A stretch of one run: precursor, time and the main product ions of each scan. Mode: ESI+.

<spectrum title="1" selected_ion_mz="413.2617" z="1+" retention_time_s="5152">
<peaks>
  <p mz="171.0107" intensity="1"/>
  <p mz="189.0305" intensity="3"/>
  <p mz="255.2148" intensity="2"/>
  <p mz="273.3119" intensity="1"/>
  <p mz="301.1226" intensity="49"/>
  <p mz="313.2605" intensity="1"/>
  <p mz="337.2823" intensity="1"/>
  <p mz="339.2426" intensity="1"/>
  <p mz="341.2942" intensity="1"/>
  <p mz="353.0925" intensity="7"/>
  <p mz="354.1291" intensity="3"/>
  <p mz="355.1116" intensity="2"/>
  <p mz="367.3036" intensity="2"/>
  <p mz="370.1358" intensity="1"/>
  <p mz="371.1338" intensity="2"/>
  <p mz="395.2720" intensity="11"/>
  <p mz="396.2658" intensity="4"/>
  <p mz="413.2669" intensity="100"/>
</peaks>
</spectrum>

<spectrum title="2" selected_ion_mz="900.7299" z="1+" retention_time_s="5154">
<peaks>
  <p mz="184.0568" intensity="100"/>
  <p mz="490.6542" intensity="11"/>
  <p mz="492.5605" intensity="11"/>
  <p mz="504.4624" intensity="8"/>
  <p mz="601.6102" intensity="71"/>
  <p mz="603.6519" intensity="47"/>
  <p mz="619.5155" intensity="14"/>
  <p mz="621.6373" intensity="17"/>
  <p mz="643.6278" intensity="9"/>
  <p mz="717.8629" intensity="8"/>
  <p mz="782.7369" intensity="25"/>
  <p mz="830.2090" intensity="9"/>
  <p mz="840.9254" intensity="25"/>
  <p mz="841.6641" intensity="65"/>
  <p mz="842.5127" intensity="13"/>
  <p mz="845.2964" intensity="9"/>
  <p mz="864.6080" intensity="22"/>
  <p mz="866.0730" intensity="22"/>
  <p mz="868.5284" intensity="11"/>
  <p mz="882.2853" intensity="20"/>
  <p mz="882.9597" intensity="84"/>
  <p mz="883.8258" intensity="98"/>
</peaks>
</spectrum>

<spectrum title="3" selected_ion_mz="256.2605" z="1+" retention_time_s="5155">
<peaks>
  <p mz="99.0794" intensity="3"/>
  <p mz="123.0936" intensity="2"/>
  <p mz="149.0049" intensity="2"/>
  <p mz="150.0601" intensity="3"/>
  <p mz="154.1947" intensity="4"/>
  <p mz="156.2054" intensity="6"/>
  <p mz="168.8815" intensity="3"/>
  <p mz="170.1821" intensity="3"/>
  <p mz="170.9802" intensity="2"/>
  <p mz="180.8101" intensity="4"/>
  <p mz="196.0717" intensity="29"/>
  <p mz="197.1911" intensity="6"/>
  <p mz="198.0964" intensity="9"/>
  <p mz="199.9782" intensity="3"/>
  <p mz="210.0496" intensity="10"/>
  <p mz="214.1507" intensity="22"/>
  <p mz="220.1612" intensity="18"/>
  <p mz="221.1533" intensity="3"/>
  <p mz="224.2341" intensity="3"/>
  <p mz="238.1182" intensity="100"/>
  <p mz="239.1470" intensity="73"/>
  <p mz="240.0121" intensity="7"/>
</peaks>
</spectrum>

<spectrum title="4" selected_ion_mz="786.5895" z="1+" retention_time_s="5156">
<peaks>
  <p mz="165.9525" intensity="4"/>
  <p mz="183.9929" intensity="100"/>
  <p mz="308.1881" intensity="5"/>
  <p mz="381.2739" intensity="4"/>
  <p mz="392.2729" intensity="6"/>
  <p mz="522.4068" intensity="7"/>
  <p mz="529.6359" intensity="4"/>
  <p mz="533.1949" intensity="4"/>
  <p mz="622.6199" intensity="5"/>
  <p mz="628.7355" intensity="5"/>
  <p mz="630.7802" intensity="4"/>
  <p mz="692.4791" intensity="4"/>
  <p mz="714.6118" intensity="4"/>
  <p mz="726.7225" intensity="8"/>
  <p mz="727.6572" intensity="12"/>
  <p mz="741.2139" intensity="6"/>
  <p mz="750.4797" intensity="6"/>
  <p mz="754.7302" intensity="6"/>
  <p mz="757.4672" intensity="5"/>
  <p mz="765.1562" intensity="7"/>
  <p mz="768.5465" intensity="30"/>
  <p mz="769.6080" intensity="23"/>
</peaks>
</spectrum>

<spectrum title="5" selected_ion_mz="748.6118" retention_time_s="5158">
<peaks>
  <p mz="183.9783" intensity="100"/>
  <p mz="185.0121" intensity="5"/>
  <p mz="186.0417" intensity="3"/>
  <p mz="364.2476" intensity="13"/>
  <p mz="385.2045" intensity="7"/>
  <p mz="390.2960" intensity="2"/>
  <p mz="491.4370" intensity="3"/>
  <p mz="492.3798" intensity="2"/>
  <p mz="548.5711" intensity="2"/>
  <p mz="563.6120" intensity="6"/>
  <p mz="607.6814" intensity="6"/>
  <p mz="618.2955" intensity="3"/>
  <p mz="663.3838" intensity="4"/>
  <p mz="675.1158" intensity="2"/>
  <p mz="688.4429" intensity="7"/>
  <p mz="690.3810" intensity="4"/>
  <p mz="705.4918" intensity="6"/>
  <p mz="706.5703" intensity="2"/>
  <p mz="712.5288" intensity="2"/>
  <p mz="730.4868" intensity="20"/>
  <p mz="731.6597" intensity="12"/>
</peaks>
</spectrum>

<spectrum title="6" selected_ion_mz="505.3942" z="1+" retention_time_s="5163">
<peaks>
  <p mz="220.1137" intensity="5"/>
  <p mz="373.3222" intensity="5"/>
  <p mz="391.4663" intensity="5"/>
  <p mz="403.4225" intensity="5"/>
  <p mz="407.3761" intensity="8"/>
  <p mz="417.4189" intensity="6"/>
  <p mz="421.6510" intensity="5"/>
  <p mz="429.3318" intensity="8"/>
  <p mz="431.4948" intensity="5"/>
  <p mz="445.2366" intensity="36"/>
  <p mz="446.0883" intensity="14"/>
  <p mz="447.3596" intensity="43"/>
  <p mz="462.1333" intensity="6"/>
  <p mz="463.2260" intensity="7"/>
  <p mz="464.1581" intensity="7"/>
  <p mz="469.7180" intensity="13"/>
  <p mz="470.5443" intensity="8"/>
  <p mz="473.4564" intensity="7"/>
  <p mz="474.3479" intensity="5"/>
  <p mz="487.4517" intensity="100"/>
  <p mz="488.4171" intensity="43"/>
  <p mz="497.3140" intensity="6"/>
</peaks>
</spectrum>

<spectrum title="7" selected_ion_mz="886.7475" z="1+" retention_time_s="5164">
<peaks>
  <p mz="183.9468" intensity="100"/>
  <p mz="185.0533" intensity="11"/>
  <p mz="366.2598" intensity="4"/>
  <p mz="479.1457" intensity="7"/>
  <p mz="504.4630" intensity="4"/>
  <p mz="505.4779" intensity="4"/>
  <p mz="590.5179" intensity="6"/>
  <p mz="602.4067" intensity="5"/>
  <p mz="603.5555" intensity="5"/>
  <p mz="630.6948" intensity="4"/>
  <p mz="675.5267" intensity="5"/>
  <p mz="700.0673" intensity="5"/>
  <p mz="745.7434" intensity="5"/>
  <p mz="801.3979" intensity="7"/>
  <p mz="826.6230" intensity="15"/>
  <p mz="827.8320" intensity="7"/>
  <p mz="829.1176" intensity="5"/>
  <p mz="844.1107" intensity="3"/>
  <p mz="853.8831" intensity="5"/>
  <p mz="854.7950" intensity="10"/>
  <p mz="868.5095" intensity="26"/>
  <p mz="869.2987" intensity="8"/>
</peaks>
</spectrum>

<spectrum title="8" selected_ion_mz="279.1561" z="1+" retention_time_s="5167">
<peaks>
  <p mz="95.0845" intensity="30"/>
  <p mz="109.1000" intensity="34"/>
  <p mz="111.0791" intensity="14"/>
  <p mz="121.0996" intensity="27"/>
  <p mz="123.0788" intensity="24"/>
  <p mz="123.1150" intensity="19"/>
  <p mz="135.1149" intensity="15"/>
  <p mz="137.1305" intensity="11"/>
  <p mz="149.0214" intensity="100"/>
  <p mz="191.1004" intensity="12"/>
  <p mz="201.0433" intensity="33"/>
  <p mz="205.9712" intensity="22"/>
  <p mz="206.9712" intensity="17"/>
  <p mz="207.9720" intensity="25"/>
  <p mz="218.9052" intensity="25"/>
  <p mz="219.0373" intensity="34"/>
  <p mz="222.9724" intensity="27"/>
  <p mz="233.1475" intensity="11"/>
  <p mz="235.9987" intensity="13"/>
  <p mz="236.9988" intensity="18"/>
  <p mz="261.1606" intensity="18"/>
  <p mz="261.2148" intensity="23"/>
</peaks>
</spectrum>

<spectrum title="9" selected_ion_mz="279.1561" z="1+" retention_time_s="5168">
<peaks>
  <p mz="124.1057" intensity="4"/>
  <p mz="135.0110" intensity="5"/>
  <p mz="138.0712" intensity="3"/>
  <p mz="149.0210" intensity="21"/>
  <p mz="163.0907" intensity="5"/>
  <p mz="167.0549" intensity="10"/>
  <p mz="175.2068" intensity="5"/>
  <p mz="176.9689" intensity="7"/>
  <p mz="194.0168" intensity="7"/>
  <p mz="195.1886" intensity="8"/>
  <p mz="204.9909" intensity="51"/>
  <p mz="207.0634" intensity="7"/>
  <p mz="219.0532" intensity="9"/>
  <p mz="220.0997" intensity="6"/>
  <p mz="221.0546" intensity="20"/>
  <p mz="233.1313" intensity="13"/>
  <p mz="243.1730" intensity="13"/>
  <p mz="249.2077" intensity="7"/>
  <p mz="251.0652" intensity="19"/>
  <p mz="253.8445" intensity="5"/>
  <p mz="261.2207" intensity="100"/>
  <p mz="262.0916" intensity="5"/>
</peaks>
</spectrum>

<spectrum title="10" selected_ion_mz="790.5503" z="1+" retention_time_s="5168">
<peaks>
  <p mz="120.9651" intensity="3"/>
  <p mz="128.1054" intensity="7"/>
  <p mz="133.0842" intensity="6"/>
  <p mz="146.9797" intensity="3"/>
  <p mz="164.0061" intensity="3"/>
  <p mz="184.0708" intensity="100"/>
  <p mz="185.0746" intensity="9"/>
  <p mz="186.0753" intensity="4"/>
  <p mz="649.5018" intensity="7"/>
  <p mz="731.4862" intensity="2"/>
</peaks>
</spectrum>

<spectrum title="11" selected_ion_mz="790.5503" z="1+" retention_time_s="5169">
<peaks>
  <p mz="184.0450" intensity="77"/>
  <p mz="464.6931" intensity="16"/>
  <p mz="506.3772" intensity="15"/>
  <p mz="591.6168" intensity="77"/>
  <p mz="603.4645" intensity="16"/>
  <p mz="604.8929" intensity="21"/>
  <p mz="605.6301" intensity="62"/>
  <p mz="607.5811" intensity="24"/>
  <p mz="649.6049" intensity="46"/>
  <p mz="659.5299" intensity="23"/>
  <p mz="663.4340" intensity="24"/>
  <p mz="678.7731" intensity="23"/>
  <p mz="697.3094" intensity="27"/>
  <p mz="702.7017" intensity="19"/>
  <p mz="729.3535" intensity="30"/>
  <p mz="731.6689" intensity="100"/>
  <p mz="732.8250" intensity="48"/>
  <p mz="744.8805" intensity="20"/>
  <p mz="747.6843" intensity="19"/>
  <p mz="758.3727" intensity="21"/>
  <p mz="772.7183" intensity="70"/>
  <p mz="773.6018" intensity="22"/>
</peaks>
</spectrum>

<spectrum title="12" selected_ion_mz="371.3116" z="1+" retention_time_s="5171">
<peaks>
  <p mz="95.0844" intensity="7"/>
  <p mz="101.0586" intensity="61"/>
  <p mz="104.9910" intensity="16"/>
  <p mz="106.0848" intensity="13"/>
  <p mz="109.1002" intensity="6"/>
  <p mz="111.0428" intensity="100"/>
  <p mz="116.9666" intensity="59"/>
  <p mz="123.0789" intensity="6"/>
  <p mz="129.0531" intensity="77"/>
  <p mz="133.0844" intensity="10"/>
  <p mz="135.1152" intensity="5"/>
  <p mz="147.0636" intensity="7"/>
  <p mz="149.0959" intensity="5"/>
  <p mz="195.0334" intensity="94"/>
  <p mz="224.9749" intensity="6"/>
  <p mz="268.2599" intensity="22"/>
  <p mz="268.9476" intensity="7"/>
  <p mz="285.0056" intensity="21"/>
  <p mz="285.9036" intensity="18"/>
  <p mz="329.0807" intensity="10"/>
  <p mz="353.2156" intensity="5"/>
  <p mz="371.3169" intensity="11"/>
</peaks>
</spectrum>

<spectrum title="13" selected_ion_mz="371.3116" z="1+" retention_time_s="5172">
<peaks>
  <p mz="111.0062" intensity="3"/>
  <p mz="128.9570" intensity="23"/>
  <p mz="146.9511" intensity="19"/>
  <p mz="241.1794" intensity="25"/>
  <p mz="259.0977" intensity="100"/>
  <p mz="268.2675" intensity="2"/>
  <p mz="288.9478" intensity="2"/>
  <p mz="311.0401" intensity="8"/>
  <p mz="327.0919" intensity="3"/>
  <p mz="335.2469" intensity="2"/>
  <p mz="353.1940" intensity="16"/>
  <p mz="354.1231" intensity="4"/>
  <p mz="355.0351" intensity="30"/>
</peaks>
</spectrum>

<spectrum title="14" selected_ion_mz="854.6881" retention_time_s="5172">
<peaks>
  <p mz="146.9797" intensity="6"/>
  <p mz="184.0708" intensity="100"/>
  <p mz="649.6392" intensity="8"/>
  <p mz="671.6199" intensity="4"/>
  <p mz="795.6116" intensity="26"/>
  <p mz="854.6893" intensity="10"/>
</peaks>
</spectrum>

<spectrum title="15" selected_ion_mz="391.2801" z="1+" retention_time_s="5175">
<peaks>
  <p mz="113.0804" intensity="26"/>
  <p mz="148.9766" intensity="82"/>
  <p mz="166.9883" intensity="22"/>
  <p mz="261.1122" intensity="23"/>
  <p mz="279.1087" intensity="100"/>
  <p mz="331.1520" intensity="3"/>
  <p mz="373.3705" intensity="5"/>
</peaks>
</spectrum>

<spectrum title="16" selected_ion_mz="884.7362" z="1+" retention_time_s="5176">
<peaks>
  <p mz="183.9967" intensity="100"/>
  <p mz="504.4489" intensity="4"/>
  <p mz="600.6042" intensity="3"/>
  <p mz="601.6522" intensity="2"/>
  <p mz="602.5834" intensity="2"/>
  <p mz="616.5524" intensity="4"/>
  <p mz="618.5919" intensity="2"/>
  <p mz="796.0886" intensity="2"/>
  <p mz="797.4929" intensity="3"/>
  <p mz="810.7786" intensity="2"/>
  <p mz="824.8126" intensity="9"/>
  <p mz="825.9060" intensity="4"/>
  <p mz="827.0042" intensity="3"/>
  <p mz="862.0576" intensity="3"/>
  <p mz="866.7941" intensity="2"/>
</peaks>
</spectrum>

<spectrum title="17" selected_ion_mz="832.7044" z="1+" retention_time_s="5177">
<peaks>
  <p mz="183.9981" intensity="100"/>
  <p mz="185.1268" intensity="3"/>
  <p mz="355.0703" intensity="4"/>
  <p mz="503.1738" intensity="2"/>
  <p mz="594.5212" intensity="2"/>
  <p mz="637.7146" intensity="2"/>
  <p mz="649.8245" intensity="3"/>
  <p mz="745.5697" intensity="4"/>
  <p mz="773.5624" intensity="10"/>
  <p mz="774.8848" intensity="6"/>
  <p mz="787.7344" intensity="2"/>
  <p mz="814.5869" intensity="14"/>
  <p mz="815.7614" intensity="6"/>
</peaks>
</spectrum>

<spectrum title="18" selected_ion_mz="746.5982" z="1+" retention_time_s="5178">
<peaks>
  <p mz="184.0397" intensity="100"/>
  <p mz="185.1044" intensity="2"/>
  <p mz="547.5256" intensity="7"/>
  <p mz="605.6030" intensity="33"/>
  <p mz="686.0820" intensity="3"/>
  <p mz="687.9119" intensity="3"/>
  <p mz="702.2866" intensity="2"/>
  <p mz="703.6191" intensity="5"/>
  <p mz="728.1057" intensity="6"/>
  <p mz="728.9946" intensity="9"/>
  <p mz="729.6654" intensity="7"/>
</peaks>
</spectrum>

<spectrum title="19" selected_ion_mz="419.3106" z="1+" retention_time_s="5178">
<peaks>
  <p mz="90.8630" intensity="4"/>
  <p mz="95.0844" intensity="5"/>
  <p mz="109.1000" intensity="11"/>
  <p mz="117.0687" intensity="5"/>
  <p mz="123.1156" intensity="8"/>
  <p mz="135.0788" intensity="30"/>
  <p mz="149.0214" intensity="100"/>
  <p mz="175.9579" intensity="4"/>
  <p mz="205.9613" intensity="7"/>
  <p mz="207.9612" intensity="7"/>
  <p mz="255.0563" intensity="4"/>
  <p mz="260.0483" intensity="4"/>
  <p mz="275.9685" intensity="12"/>
  <p mz="288.0185" intensity="5"/>
  <p mz="295.9987" intensity="4"/>
  <p mz="318.9642" intensity="5"/>
  <p mz="322.7080" intensity="4"/>
  <p mz="338.1734" intensity="4"/>
  <p mz="360.8338" intensity="25"/>
  <p mz="361.1689" intensity="7"/>
  <p mz="401.3895" intensity="4"/>
  <p mz="413.2028" intensity="4"/>
</peaks>
</spectrum>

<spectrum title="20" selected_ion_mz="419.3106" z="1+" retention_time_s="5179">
<peaks>
  <p mz="127.0416" intensity="52"/>
  <p mz="148.9753" intensity="13"/>
  <p mz="166.9691" intensity="4"/>
  <p mz="261.1238" intensity="3"/>
  <p mz="275.0695" intensity="100"/>
  <p mz="289.2200" intensity="4"/>
  <p mz="293.0878" intensity="51"/>
  <p mz="316.8591" intensity="3"/>
  <p mz="326.9232" intensity="2"/>
  <p mz="359.0483" intensity="13"/>
  <p mz="360.2353" intensity="4"/>
  <p mz="361.1862" intensity="8"/>
  <p mz="362.2781" intensity="3"/>
  <p mz="363.1660" intensity="3"/>
  <p mz="373.1380" intensity="3"/>
  <p mz="375.1825" intensity="3"/>
  <p mz="376.3462" intensity="3"/>
  <p mz="377.2733" intensity="5"/>
  <p mz="383.3389" intensity="5"/>
  <p mz="401.2585" intensity="27"/>
  <p mz="402.2757" intensity="10"/>
</peaks>
</spectrum>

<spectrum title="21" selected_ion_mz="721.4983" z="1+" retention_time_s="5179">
<peaks>
  <p mz="121.0633" intensity="2"/>
  <p mz="133.0843" intensity="17"/>
  <p mz="177.1103" intensity="2"/>
  <p mz="184.0709" intensity="100"/>
  <p mz="185.0744" intensity="21"/>
  <p mz="186.0751" intensity="7"/>
  <p mz="247.2025" intensity="7"/>
  <p mz="291.2282" intensity="10"/>
</peaks>
</spectrum>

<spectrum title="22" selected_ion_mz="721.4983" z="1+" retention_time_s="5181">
<peaks>
  <p mz="184.0708" intensity="17"/>
  <p mz="185.0355" intensity="3"/>
  <p mz="335.3414" intensity="2"/>
  <p mz="364.3541" intensity="6"/>
  <p mz="397.3065" intensity="2"/>
  <p mz="533.6790" intensity="2"/>
  <p mz="579.4628" intensity="5"/>
  <p mz="637.1029" intensity="3"/>
  <p mz="650.6223" intensity="3"/>
  <p mz="659.0952" intensity="3"/>
  <p mz="661.4496" intensity="5"/>
  <p mz="662.5500" intensity="6"/>
  <p mz="663.7399" intensity="6"/>
  <p mz="664.7339" intensity="3"/>
  <p mz="679.4978" intensity="7"/>
  <p mz="687.5200" intensity="2"/>
  <p mz="692.2249" intensity="2"/>
  <p mz="695.2377" intensity="2"/>
  <p mz="704.0055" intensity="8"/>
  <p mz="705.4841" intensity="100"/>
</peaks>
</spectrum>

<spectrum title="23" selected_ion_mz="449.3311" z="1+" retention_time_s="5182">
<peaks>
  <p mz="95.0843" intensity="20"/>
  <p mz="109.1003" intensity="29"/>
  <p mz="124.8707" intensity="15"/>
  <p mz="125.1140" intensity="15"/>
  <p mz="137.9991" intensity="21"/>
  <p mz="156.0512" intensity="14"/>
  <p mz="179.0248" intensity="57"/>
  <p mz="197.0379" intensity="18"/>
  <p mz="197.1646" intensity="14"/>
  <p mz="206.9585" intensity="19"/>
  <p mz="222.9756" intensity="19"/>
  <p mz="224.9771" intensity="57"/>
  <p mz="266.0034" intensity="26"/>
  <p mz="266.9840" intensity="100"/>
  <p mz="304.9401" intensity="42"/>
  <p mz="361.7506" intensity="17"/>
  <p mz="391.2327" intensity="18"/>
  <p mz="415.6617" intensity="17"/>
  <p mz="423.9430" intensity="15"/>
</peaks>
</spectrum>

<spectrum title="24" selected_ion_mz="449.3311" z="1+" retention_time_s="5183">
<peaks>
  <p mz="142.1262" intensity="13"/>
  <p mz="179.0316" intensity="13"/>
  <p mz="193.0187" intensity="10"/>
  <p mz="289.2130" intensity="8"/>
  <p mz="290.3615" intensity="15"/>
  <p mz="291.3241" intensity="7"/>
  <p mz="338.3131" intensity="8"/>
  <p mz="349.3910" intensity="10"/>
  <p mz="361.2179" intensity="15"/>
  <p mz="364.0728" intensity="8"/>
  <p mz="389.1909" intensity="52"/>
  <p mz="391.2625" intensity="36"/>
  <p mz="392.1293" intensity="15"/>
  <p mz="403.4111" intensity="10"/>
  <p mz="405.2563" intensity="13"/>
  <p mz="406.1453" intensity="14"/>
  <p mz="413.3819" intensity="8"/>
  <p mz="431.2984" intensity="100"/>
  <p mz="432.2961" intensity="35"/>
  <p mz="433.2824" intensity="9"/>
  <p mz="440.2219" intensity="12"/>
  <p mz="440.9195" intensity="7"/>
</peaks>
</spectrum>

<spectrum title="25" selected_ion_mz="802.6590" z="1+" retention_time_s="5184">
<peaks>
  <p mz="183.9963" intensity="100"/>
  <p mz="435.3342" intensity="2"/>
  <p mz="504.3254" intensity="2"/>
  <p mz="545.5604" intensity="3"/>
  <p mz="546.4410" intensity="3"/>
  <p mz="574.5675" intensity="2"/>
  <p mz="606.3379" intensity="3"/>
  <p mz="669.8020" intensity="3"/>
  <p mz="721.4591" intensity="2"/>
  <p mz="741.6368" intensity="2"/>
  <p mz="742.7158" intensity="3"/>
  <p mz="743.6840" intensity="3"/>
  <p mz="745.7579" intensity="2"/>
  <p mz="759.5233" intensity="8"/>
  <p mz="767.7021" intensity="4"/>
  <p mz="784.7859" intensity="12"/>
  <p mz="785.9744" intensity="2"/>
  <p mz="796.3123" intensity="3"/>
</peaks>
</spectrum>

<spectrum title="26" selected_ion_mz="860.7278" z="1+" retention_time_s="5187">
<peaks>
  <p mz="184.0049" intensity="100"/>
  <p mz="184.9336" intensity="32"/>
  <p mz="186.0756" intensity="8"/>
  <p mz="427.1697" intensity="5"/>
  <p mz="428.3289" intensity="6"/>
  <p mz="496.5358" intensity="5"/>
  <p mz="589.6390" intensity="13"/>
  <p mz="596.7431" intensity="7"/>
  <p mz="628.5826" intensity="6"/>
  <p mz="675.7455" intensity="9"/>
  <p mz="677.8107" intensity="6"/>
  <p mz="773.6478" intensity="13"/>
  <p mz="774.9636" intensity="6"/>
  <p mz="800.4343" intensity="29"/>
  <p mz="801.6050" intensity="9"/>
  <p mz="802.9644" intensity="7"/>
  <p mz="816.5963" intensity="8"/>
  <p mz="822.8094" intensity="9"/>
  <p mz="824.6426" intensity="8"/>
  <p mz="829.2471" intensity="5"/>
  <p mz="842.7223" intensity="27"/>
  <p mz="843.5710" intensity="15"/>
</peaks>
</spectrum>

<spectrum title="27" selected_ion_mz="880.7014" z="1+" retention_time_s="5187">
<peaks>
  <p mz="97.1002" intensity="2"/>
  <p mz="124.9984" intensity="2"/>
  <p mz="146.9798" intensity="48"/>
  <p mz="184.0708" intensity="100"/>
  <p mz="675.6553" intensity="33"/>
  <p mz="697.6366" intensity="18"/>
  <p mz="821.6271" intensity="70"/>
  <p mz="880.7056" intensity="9"/>
</peaks>
</spectrum>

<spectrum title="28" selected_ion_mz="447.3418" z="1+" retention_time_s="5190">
<peaks>
  <p mz="99.0596" intensity="17"/>
  <p mz="141.1013" intensity="72"/>
  <p mz="149.0102" intensity="8"/>
  <p mz="167.0865" intensity="2"/>
  <p mz="268.2681" intensity="3"/>
  <p mz="287.9764" intensity="5"/>
  <p mz="289.2370" intensity="100"/>
  <p mz="307.1952" intensity="41"/>
  <p mz="329.3564" intensity="3"/>
  <p mz="362.0794" intensity="4"/>
  <p mz="363.2134" intensity="3"/>
  <p mz="387.2857" intensity="3"/>
  <p mz="389.1091" intensity="9"/>
  <p mz="401.3744" intensity="3"/>
  <p mz="403.1795" intensity="4"/>
  <p mz="405.2123" intensity="5"/>
  <p mz="406.1623" intensity="3"/>
  <p mz="424.9827" intensity="3"/>
  <p mz="428.7467" intensity="3"/>
  <p mz="429.4221" intensity="14"/>
  <p mz="430.3620" intensity="8"/>
  <p mz="431.2790" intensity="3"/>
</peaks>
</spectrum>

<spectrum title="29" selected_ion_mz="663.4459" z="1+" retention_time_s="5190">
<peaks>
  <p mz="439.1976" intensity="14"/>
  <p mz="495.2601" intensity="100"/>
  <p mz="551.3212" intensity="68"/>
  <p mz="607.3831" intensity="18"/>
</peaks>
</spectrum>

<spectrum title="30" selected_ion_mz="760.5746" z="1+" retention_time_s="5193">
<peaks>
  <p mz="184.0230" intensity="100"/>
  <p mz="283.1584" intensity="2"/>
  <p mz="505.2435" intensity="3"/>
  <p mz="547.3473" intensity="5"/>
  <p mz="700.2209" intensity="4"/>
  <p mz="702.4939" intensity="4"/>
  <p mz="742.6599" intensity="8"/>
  <p mz="743.6375" intensity="6"/>
</peaks>
</spectrum>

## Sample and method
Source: Homo sapiens
Acquired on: LTQ Orbitrap Velos
Preparation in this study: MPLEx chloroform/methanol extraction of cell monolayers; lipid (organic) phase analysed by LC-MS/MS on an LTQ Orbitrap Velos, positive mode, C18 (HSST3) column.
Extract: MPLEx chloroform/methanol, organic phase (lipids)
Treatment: mock infection
Time: 24 h
Strain: Calu-3
Method: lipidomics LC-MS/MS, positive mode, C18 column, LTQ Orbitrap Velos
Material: cultured lung cells, lipid extract
Data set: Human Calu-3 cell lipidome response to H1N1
